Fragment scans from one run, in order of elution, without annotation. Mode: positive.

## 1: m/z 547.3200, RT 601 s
Strong, over 15%: 529.448; 530.388; 487.334; 528.497
Weak, up to 15%: 417.367; 489.321; 488.411; 459.359; 512.409; 473.322; 503.308; 511.490; 309.294; 485.439; 501.457; 433.419; 510.601; 357.216

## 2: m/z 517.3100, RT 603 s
Strong, over 15%: 499.479; 500.327; 498.812; 457.383; 459.343; 429.400; 471.339; 387.309; 481.415
Weak, up to 15%: 327.210; 255.216; 473.204; 313.263; 325.250; 385.334; 269.215; 441.321; 271.270

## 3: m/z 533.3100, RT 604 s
Strong, over 15%: 473.377; 515.491; 474.400; 524.873; 497.559; 516.422
Weak, up to 15%: 514.619; 498.432; 475.332; 403.396; 445.426; 457.407; 419.382; 459.317; 487.330

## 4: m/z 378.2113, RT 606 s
Strong, over 15%: 360.277; 361.217; 98.963; 115.141; 157.143; 97.101; 359.339; 141.080; 248.233; 101.120; 123.033; 319.082; 231.140; 343.073
Weak, up to 15%: 342.407; 318.065; 290.363; 171.125

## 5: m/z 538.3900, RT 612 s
Strong, over 15%: 520.458; 184.053
Weak, up to 15%: 521.365

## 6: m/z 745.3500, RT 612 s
Strong, over 15%: 184.073; 133.086
Weak, up to 15%: 123.042; 195.099; 177.110; 181.084; 311.146; 255.120; 179.103; 239.124; 687.293; 239.089; 253.141; 137.058; 253.105

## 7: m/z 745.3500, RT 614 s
Strong, over 15%: 727.506; 728.544; 615.390; 685.486; 687.352
Weak, up to 15%: 657.567; 669.356; 686.650; 184.146; 613.257; 541.328; 557.313; 441.254; 699.455; 684.724; 683.654; 715.230; 631.463

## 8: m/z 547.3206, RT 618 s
Strong, over 15%: 529.495; 528.666; 530.395; 487.377; 417.403; 489.357
Weak, up to 15%: 511.499; 459.391; 512.383; 255.182; 501.487; 503.516; 359.247; 485.458; 303.282; 473.225; 183.080; 510.363

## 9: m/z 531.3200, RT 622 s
Strong, over 15%: 513.447; 514.290; 471.265; 495.568; 512.686; 496.415; 473.291; 443.203; 401.318
Weak, up to 15%: 399.251; 485.406; 253.219; 487.463; 457.336; 341.335; 413.271; 383.239; 455.310

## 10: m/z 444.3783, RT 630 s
Strong, over 15%: 427.315; 426.498; 409.254; 311.331
Weak, up to 15%: 381.178; 367.304; 399.250; 384.223

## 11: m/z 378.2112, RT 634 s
Strong, over 15%: 360.270; 361.289; 97.025; 99.070; 248.085; 359.437; 157.122; 113.014; 123.103; 141.108; 111.142; 101.080; 343.207; 137.111; 95.037; 155.076
Weak, up to 15%: 290.223; 195.179

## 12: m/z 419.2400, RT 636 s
Strong, over 15%: 109.101; 123.080; 360.839; 95.085; 123.116; 121.101; 401.231; 149.023; 97.065; 99.044; 113.059; 149.132; 401.342; 122.941; 165.164; 401.295; 373.274; 359.150

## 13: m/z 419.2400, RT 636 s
Strong, over 15%: 401.213; 402.217; 363.168; 359.084; 383.370; 373.295
Weak, up to 15%: 361.198; 275.144; 307.292; 331.369; 375.229; 127.170; 345.125; 377.287; 384.205; 293.270; 123.065; 321.299

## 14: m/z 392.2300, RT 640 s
Strong, over 15%: 375.240; 374.279; 148.977; 113.048; 357.156; 373.286; 280.205; 99.113; 157.077; 332.218; 150.099; 279.142; 115.103
Weak, up to 15%: 111.058; 123.153; 167.092; 262.086; 356.242

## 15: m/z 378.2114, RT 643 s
Strong, over 15%: 361.201; 360.244; 99.012; 113.046; 114.951; 157.138; 97.066; 343.204; 248.212; 123.096; 111.137; 141.013; 359.300; 101.067; 195.197; 318.206; 109.096
Weak, up to 15%: 139.110

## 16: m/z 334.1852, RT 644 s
Strong, over 15%: 317.268; 316.290; 101.068; 97.067; 169.146; 115.124; 299.306; 171.118; 99.073; 109.102
Weak, up to 15%: 276.292; 157.104; 113.059; 274.272; 111.086; 257.267; 271.191; 131.043

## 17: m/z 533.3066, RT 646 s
Strong, over 15%: 515.502; 497.561; 525.004; 516.364; 473.311
Weak, up to 15%: 514.540; 403.316; 498.431; 445.205; 475.390; 489.321; 496.841; 487.494; 255.129; 433.325; 419.376; 401.151; 479.525

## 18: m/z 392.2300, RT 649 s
Strong, over 15%: 374.317; 375.221; 149.024; 373.432; 357.128; 113.122; 280.239; 279.042; 150.088; 157.093; 99.078; 332.244; 97.084
Weak, up to 15%: 115.151; 334.217; 262.230; 123.153; 167.075

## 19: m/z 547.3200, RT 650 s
Strong, over 15%: 529.446; 530.442; 528.549; 487.251; 417.318
Weak, up to 15%: 511.281; 459.235; 512.357; 489.426; 428.397; 485.336; 538.457; 501.369; 433.297; 503.659; 333.180; 447.348; 471.286

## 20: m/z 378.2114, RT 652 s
Strong, over 15%: 360.274; 361.260; 99.079; 248.183; 156.998; 115.092; 141.087; 113.106; 318.205; 101.105; 137.167; 111.111
Weak, up to 15%: 343.216; 171.134; 125.025; 290.228; 131.068; 231.090

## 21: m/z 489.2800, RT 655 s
Strong, over 15%: 471.443; 480.825; 472.304; 470.680; 429.162
Weak, up to 15%: 401.278; 453.479; 359.251; 431.282; 454.323; 377.233; 415.259; 317.119; 445.432; 443.439; 407.226; 283.131; 389.361

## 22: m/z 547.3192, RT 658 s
Strong, over 15%: 529.469; 530.415; 528.617; 487.288; 489.295
Weak, up to 15%: 417.280; 511.418; 512.298; 459.431; 503.310; 428.418; 449.274; 123.071; 447.455; 309.190; 515.367; 403.466; 255.203

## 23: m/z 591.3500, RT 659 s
Strong, over 15%: 573.462; 574.402; 533.251; 461.240; 572.621; 531.393
Weak, up to 15%: 555.466; 503.437; 582.555; 556.376; 529.417; 545.510; 459.262; 515.358; 547.311; 463.362; 391.241; 291.213

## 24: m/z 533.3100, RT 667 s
Strong, over 15%: 515.477; 497.426; 473.388; 524.927; 516.385; 403.350
Weak, up to 15%: 475.372; 445.317; 514.514; 489.452; 498.410; 471.471; 419.355; 363.355; 433.337; 377.404; 487.431; 459.327

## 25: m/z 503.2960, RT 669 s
Strong, over 15%: 485.363; 486.312; 443.355; 445.202
Weak, up to 15%: 467.263; 371.209; 484.498; 468.237; 415.215; 457.386; 459.389; 373.187; 441.413; 389.119; 311.286; 429.338; 313.182; 471.536

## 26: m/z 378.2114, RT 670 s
Strong, over 15%: 360.305; 361.277; 99.038; 248.282; 115.152; 157.101; 113.016; 123.140; 318.324; 359.414; 231.106; 343.292; 342.420; 159.156
Weak, up to 15%: 137.066; 121.113; 167.142; 155.052

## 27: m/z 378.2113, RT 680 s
Strong, over 15%: 360.334; 361.222; 99.054; 157.094; 115.099; 113.071; 248.205; 123.164; 318.232; 141.051; 343.249; 289.269; 95.016; 159.131; 290.358; 315.360
Weak, up to 15%: 142.125; 155.139

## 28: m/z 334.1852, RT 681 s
Strong, over 15%: 317.195; 316.283; 171.142; 97.046; 115.111; 169.131; 299.183; 149.123; 113.089; 111.048; 167.214; 123.082; 157.165
Weak, up to 15%: 215.121; 141.177; 155.175; 125.127; 187.227

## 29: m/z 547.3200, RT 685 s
Strong, over 15%: 529.503; 530.382; 528.756; 487.260; 417.288; 489.363
Weak, up to 15%: 511.410; 459.345; 503.327; 512.358; 473.347; 501.364; 485.504; 447.330; 443.433; 357.146; 488.354; 433.385

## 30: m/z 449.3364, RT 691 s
Strong, over 15%: 431.363; 389.210; 432.280
Weak, up to 15%: 335.138; 319.195; 361.435; 391.308; 413.474; 123.114; 405.313; 349.433; 265.221; 403.403; 277.149; 414.363; 291.284; 99.085; 289.347

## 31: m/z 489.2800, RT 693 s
Strong, over 15%: 335.116; 317.106; 204.981; 222.991; 489.273
Weak, up to 15%: 291.126; 353.127; 471.420; 109.101; 471.350; 123.117; 123.041; 125.096; 133.086; 95.085

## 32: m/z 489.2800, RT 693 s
Strong, over 15%: 471.380; 377.097; 317.148; 480.802; 472.333; 429.216; 335.152
Weak, up to 15%: 431.295; 453.427; 454.298; 470.305; 445.387; 443.370; 359.233; 401.363; 415.231; 369.225; 427.410

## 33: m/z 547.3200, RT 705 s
Strong, over 15%: 529.512; 530.370; 528.740; 487.455; 489.309
Weak, up to 15%: 417.282; 503.301; 511.557; 459.331; 486.840; 447.353; 512.425; 435.280; 361.198; 491.360; 538.872; 501.432; 241.272

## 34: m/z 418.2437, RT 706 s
Strong, over 15%: 401.307; 123.080; 109.101; 360.841; 97.065; 123.117; 95.085; 133.086; 359.184; 331.188; 121.101; 149.133; 135.116; 137.095; 147.117; 339.067; 191.145; 375.251

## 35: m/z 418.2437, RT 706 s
Strong, over 15%: 401.330; 402.223; 363.282; 359.214; 383.318
Weak, up to 15%: 331.169; 275.273; 195.165; 384.252; 373.273; 400.386; 361.357; 377.229; 293.151; 319.238; 307.296; 263.198; 305.207

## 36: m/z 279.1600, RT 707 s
Strong, over 15%: 167.013; 261.214; 149.067
Weak, up to 15%: 243.179; 219.144; 221.153; 233.183; 205.137

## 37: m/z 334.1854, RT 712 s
Strong, over 15%: 317.145; 316.185; 97.132; 113.060; 169.103; 149.040; 171.164; 101.086; 99.073; 157.112; 299.137; 115.085; 111.074; 95.108
Weak, up to 15%: 274.223; 215.234; 204.086; 271.257

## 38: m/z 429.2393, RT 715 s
Strong, over 15%: 411.273; 341.027; 311.318; 412.301; 369.211; 318.954; 309.288; 371.223; 393.326
Weak, up to 15%: 317.264; 297.165; 410.317; 123.098; 358.929; 325.285; 239.090; 283.083; 383.267

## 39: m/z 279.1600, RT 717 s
Strong, over 15%: 261.198; 167.056; 149.048; 243.179
Weak, up to 15%: 221.152; 233.217; 219.156; 123.079; 205.092; 191.107; 151.120; 137.114; 223.250; 209.249; 181.120; 237.244; 195.195; 179.190

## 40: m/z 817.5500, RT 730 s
Strong, over 15%: 632.347; 576.247; 688.308
Weak, up to 15%: 631.532; 219.143

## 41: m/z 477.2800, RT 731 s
Strong, over 15%: 459.381; 460.310; 417.286
Weak, up to 15%: 419.304; 458.400; 441.346; 389.232; 347.226; 431.352; 442.214; 433.369; 421.357; 123.055; 346.218; 373.239; 377.279; 415.381

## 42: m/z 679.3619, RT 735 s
Strong, over 15%: 661.556; 662.518; 619.446; 549.392; 660.879; 491.238; 591.422; 621.586; 633.581; 379.308
Weak, up to 15%: 623.495; 561.262; 563.385; 377.318; 607.449; 463.362; 347.245; 393.040

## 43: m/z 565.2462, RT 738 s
Strong, over 15%: 104.107; 509.185; 184.073; 223.051; 279.114
Weak, up to 15%: 453.122; 565.247; 271.205; 215.143; 335.176; 105.110

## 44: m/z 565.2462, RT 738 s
Strong, over 15%: 509.236; 335.193
Weak, up to 15%: 271.199; 453.199; 547.450; 279.122; 215.130

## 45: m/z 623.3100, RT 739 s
Strong, over 15%: 623.315; 434.157; 433.153
Weak, up to 15%: 435.159; 244.997; 147.117; 377.090; 378.094; 148.120; 295.109; 189.163; 239.046; 566.249; 296.112; 321.028

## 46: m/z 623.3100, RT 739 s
Strong, over 15%: 567.304; 566.342; 510.280; 434.224; 511.250; 433.227; 565.497; 272.252
Weak, up to 15%: 336.208; 335.195; 509.236; 271.229; 435.196; 242.241; 337.186; 273.264; 454.165; 279.223

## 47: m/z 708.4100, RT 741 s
Strong, over 15%: 690.551; 691.581; 648.459; 650.430; 621.505; 578.433; 649.421; 673.474; 647.458; 535.414; 689.529; 577.541; 421.301; 663.598; 620.549; 619.427; 593.451; 605.369

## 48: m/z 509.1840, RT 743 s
Strong, over 15%: 453.153; 223.053
Weak, up to 15%: 460.196; 279.102; 491.370; 397.124; 449.334; 490.443

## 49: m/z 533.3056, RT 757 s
Strong, over 15%: 515.450; 524.965; 473.224; 516.382; 497.443; 475.334; 514.684
Weak, up to 15%: 403.357; 445.388; 487.477; 345.290; 498.357; 471.394; 459.196; 421.377; 371.271; 417.418; 419.347

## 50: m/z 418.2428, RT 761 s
Strong, over 15%: 401.359; 402.262; 275.110; 363.139; 293.246
Weak, up to 15%: 383.376; 359.284; 361.187; 307.187; 373.352; 331.393; 384.329; 319.289; 277.260; 410.762; 303.178; 137.081; 149.120

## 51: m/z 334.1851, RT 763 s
Strong, over 15%: 317.240; 316.245; 171.113; 97.023; 99.063; 101.024; 215.074; 169.165; 113.084; 149.156; 157.115; 276.251
Weak, up to 15%: 109.108; 123.158; 115.135; 299.207; 155.189; 167.019

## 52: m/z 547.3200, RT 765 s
Strong, over 15%: 529.388; 530.334; 528.431; 417.268
Weak, up to 15%: 487.310; 489.366; 459.182; 503.459; 511.462; 538.391; 512.373; 485.414; 389.248; 488.663; 361.276; 313.219; 471.325; 347.180

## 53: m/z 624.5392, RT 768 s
Strong, over 15%: 467.370; 327.198; 607.544
Weak, up to 15%: 273.183; 177.049; 606.697; 133.105; 221.147

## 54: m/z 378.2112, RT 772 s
Strong, over 15%: 360.326; 361.318; 99.064; 115.060; 97.103; 248.215; 123.068; 318.204; 157.112; 343.310; 141.105; 111.124; 142.169
Weak, up to 15%: 350.317; 289.269; 125.145; 333.275; 109.138

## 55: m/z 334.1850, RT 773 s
Strong, over 15%: 317.242; 316.220; 101.052; 171.092; 115.043; 169.058; 113.076; 274.203
Weak, up to 15%: 157.121; 215.121; 203.253; 298.893; 111.073; 167.145; 149.157; 123.158; 181.153; 243.106

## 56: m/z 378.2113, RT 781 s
Strong, over 15%: 360.279; 361.210; 99.026; 359.425; 157.020; 113.140; 248.254; 101.067; 141.100; 137.072; 111.063; 318.325; 85.045; 290.302; 343.197
Weak, up to 15%: 155.186; 165.143; 317.707

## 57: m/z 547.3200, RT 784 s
Strong, over 15%: 529.433; 530.385; 528.497; 417.287; 487.228
Weak, up to 15%: 489.285; 511.403; 503.279; 501.459; 459.275; 512.335; 485.475; 265.321; 309.256; 538.717; 470.371; 311.288; 405.381

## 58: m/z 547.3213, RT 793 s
Strong, over 15%: 529.528; 530.394; 528.718; 417.383; 487.228; 489.221; 459.438
Weak, up to 15%: 512.424; 511.566; 503.147; 538.639; 471.428; 485.333; 431.218; 345.131; 473.414; 357.288; 361.408

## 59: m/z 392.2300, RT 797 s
Strong, over 15%: 149.023; 150.026
Weak, up to 15%: 167.033; 113.059; 99.044; 173.120; 121.064; 270.708; 353.680

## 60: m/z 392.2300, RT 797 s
Strong, over 15%: 149.022; 280.214; 374.097; 150.054; 375.158; 279.130; 113.089; 166.941; 157.079; 262.140; 261.194; 384.116; 332.301; 357.303; 99.104
Weak, up to 15%: 334.290; 168.032; 329.240

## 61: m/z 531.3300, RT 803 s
Strong, over 15%: 513.309; 514.263; 471.191; 401.231; 443.345; 473.263; 495.364
Weak, up to 15%: 496.367; 499.386; 341.258; 399.238; 327.237; 485.336; 475.126; 339.171; 311.211; 269.172; 455.363

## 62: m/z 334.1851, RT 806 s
Strong, over 15%: 317.164; 316.135; 97.016; 101.031; 169.099; 113.129; 115.079; 123.137; 299.104; 171.196; 215.191
Weak, up to 15%: 166.997; 99.089; 204.194; 149.126; 111.041; 274.183; 290.323

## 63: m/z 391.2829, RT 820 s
Strong, over 15%: 149.032; 280.182; 375.224; 374.347; 150.044; 279.110; 167.014; 357.206
Weak, up to 15%: 262.244; 373.320; 98.967; 157.117; 332.279; 168.116; 329.180; 115.105; 356.343; 261.192

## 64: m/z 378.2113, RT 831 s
Strong, over 15%: 360.275; 99.056; 361.254; 157.084; 115.065; 97.134; 123.127; 111.118; 101.037; 113.009; 141.133; 248.212; 359.324; 318.185
Weak, up to 15%: 195.139; 137.136; 290.227; 131.164

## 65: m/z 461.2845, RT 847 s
Strong, over 15%: 443.372; 444.384; 401.171; 403.269
Weak, up to 15%: 405.295; 373.376; 303.230; 404.284; 329.237; 415.389; 442.417; 289.261; 387.330; 426.207; 425.443; 255.280; 429.483; 385.355

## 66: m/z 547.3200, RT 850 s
Strong, over 15%: 529.460; 530.449; 487.155; 528.565; 489.342; 459.277
Weak, up to 15%: 417.207; 512.332; 501.415; 511.358; 503.326; 539.026; 361.299; 447.251; 341.219; 473.209; 415.284; 488.337

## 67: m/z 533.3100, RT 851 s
Strong, over 15%: 515.479; 524.888; 516.428; 473.436; 475.303; 403.311; 445.239
Weak, up to 15%: 497.453; 487.437; 457.477; 343.290; 433.146; 471.564; 498.465; 327.279; 361.195; 489.494; 375.326

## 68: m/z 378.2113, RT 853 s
Strong, over 15%: 360.297; 361.242; 99.013; 157.150; 114.153; 123.117; 141.151; 359.359; 111.118; 343.246; 248.146; 113.092; 318.294; 115.110; 142.073; 101.140; 95.127; 155.171

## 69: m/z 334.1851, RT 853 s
Strong, over 15%: 316.257; 317.172; 97.133; 169.051; 171.099; 157.083; 274.211; 99.116; 215.189
Weak, up to 15%: 109.081; 111.107; 167.079; 149.046; 298.330; 257.166; 229.105; 125.165; 240.915

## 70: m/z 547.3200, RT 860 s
Strong, over 15%: 529.440; 530.464; 528.451; 487.319; 417.359; 489.400; 459.287
Weak, up to 15%: 511.410; 485.402; 503.390; 512.367; 536.368; 361.280; 359.336; 435.295; 473.344; 405.368; 443.398

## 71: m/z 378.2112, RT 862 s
Strong, over 15%: 114.123; 360.300; 361.237; 99.069; 115.152; 97.097; 248.141; 318.180; 101.121; 157.152; 113.063; 141.068
Weak, up to 15%: 343.177; 231.205; 137.097; 171.172; 123.062; 342.335

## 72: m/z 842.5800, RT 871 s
Strong, over 15%: 825.656; 824.591; 783.784; 782.979; 807.519; 550.426; 695.327; 712.402; 789.401; 779.655; 184.045; 724.515; 522.498; 780.589; 498.434; 628.394; 500.287; 413.159

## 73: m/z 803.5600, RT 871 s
Strong, over 15%: 219.174; 220.177; 184.073; 221.181

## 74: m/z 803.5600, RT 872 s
Strong, over 15%: 219.157; 220.145; 786.541; 785.550; 221.118
Weak, up to 15%: 730.474; 203.111; 729.533; 784.601; 204.176

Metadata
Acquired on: LTQ Velos ETD
Run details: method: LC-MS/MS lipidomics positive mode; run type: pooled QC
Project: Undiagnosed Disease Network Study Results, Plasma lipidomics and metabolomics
